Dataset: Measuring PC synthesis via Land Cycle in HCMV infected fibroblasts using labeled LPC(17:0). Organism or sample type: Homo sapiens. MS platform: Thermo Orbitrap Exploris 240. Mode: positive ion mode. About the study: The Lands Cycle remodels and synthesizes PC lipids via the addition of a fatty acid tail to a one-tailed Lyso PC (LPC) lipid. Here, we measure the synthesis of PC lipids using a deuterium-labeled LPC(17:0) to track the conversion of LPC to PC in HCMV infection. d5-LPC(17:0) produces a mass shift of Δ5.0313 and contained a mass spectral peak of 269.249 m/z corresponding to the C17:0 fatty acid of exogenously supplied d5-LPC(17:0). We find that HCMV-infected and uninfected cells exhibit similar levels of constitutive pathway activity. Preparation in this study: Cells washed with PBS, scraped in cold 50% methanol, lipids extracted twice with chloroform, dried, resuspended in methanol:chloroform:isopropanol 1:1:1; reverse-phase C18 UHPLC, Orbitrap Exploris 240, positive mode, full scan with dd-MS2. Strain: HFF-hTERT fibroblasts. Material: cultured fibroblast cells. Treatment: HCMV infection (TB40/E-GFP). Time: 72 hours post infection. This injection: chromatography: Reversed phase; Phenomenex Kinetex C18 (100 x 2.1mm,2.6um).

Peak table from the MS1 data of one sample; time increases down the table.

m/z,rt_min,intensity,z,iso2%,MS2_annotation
782.5670,7.50,2.6e7,1,-,C42H82NNaO8P+
771.5761,7.50,2.9e6,2,-,
706.5735,7.50,2.2e6,1,-,
798.5393,7.50,1.8e6,1,-,
734.6248,7.50,1.6e6,-,-,
1570.1765,7.50,1.3e6,-,-,
765.5763,7.50,1.3e6,-,-,
764.5968,7.51,5.6e6,1,-,
1518.1460,7.51,9.7e5,-,-,
712.5279,7.52,1.5e6,1,-,
772.5249,7.52,1.5e6,1,-,
783.0682,7.52,1.3e6,-,-,
730.5735,7.52,1.1e6,-,-,
750.5431,7.53,4.0e7,1,11,C43H77NO7P+
748.5854,7.53,2.0e7,1,13,
1265.8456,7.53,1.3e7,1,45,
768.5890,7.53,8.3e6,1,-,
1510.1203,7.53,8.3e6,1,43,
1523.1737,7.53,6.0e6,-,-,
1337.8662,7.53,5.6e6,1,33,
745.5932,7.53,4.8e6,-,-,
799.6033,7.53,3.5e6,-,-,
792.5900,7.53,3.1e6,1,-,
1359.8481,7.53,2.4e6,1,40,
1354.8933,7.53,2.0e6,1,-,
822.6007,7.53,1.9e6,-,-,
1287.8282,7.53,1.9e6,1,-,
688.5269,7.53,1.9e6,-,-,
1468.0739,7.53,1.6e6,-,-,
565.5664,7.53,1.5e6,-,-,
1571.1812,7.53,1.4e6,-,-,
1551.1340,7.53,1.2e6,-,-,
1504.1301,7.54,6.5e6,1,55,
1527.1200,7.54,1.7e6,1,-,
819.6085,7.55,1.6e6,-,-,
1494.0859,7.55,1.4e6,-,-,
1536.1268,7.55,1.2e6,-,-,
604.5383,7.56,9.7e5,-,-,
1291.8616,7.57,1.5e6,1,-,
744.5538,7.58,1.2e8,1,-,
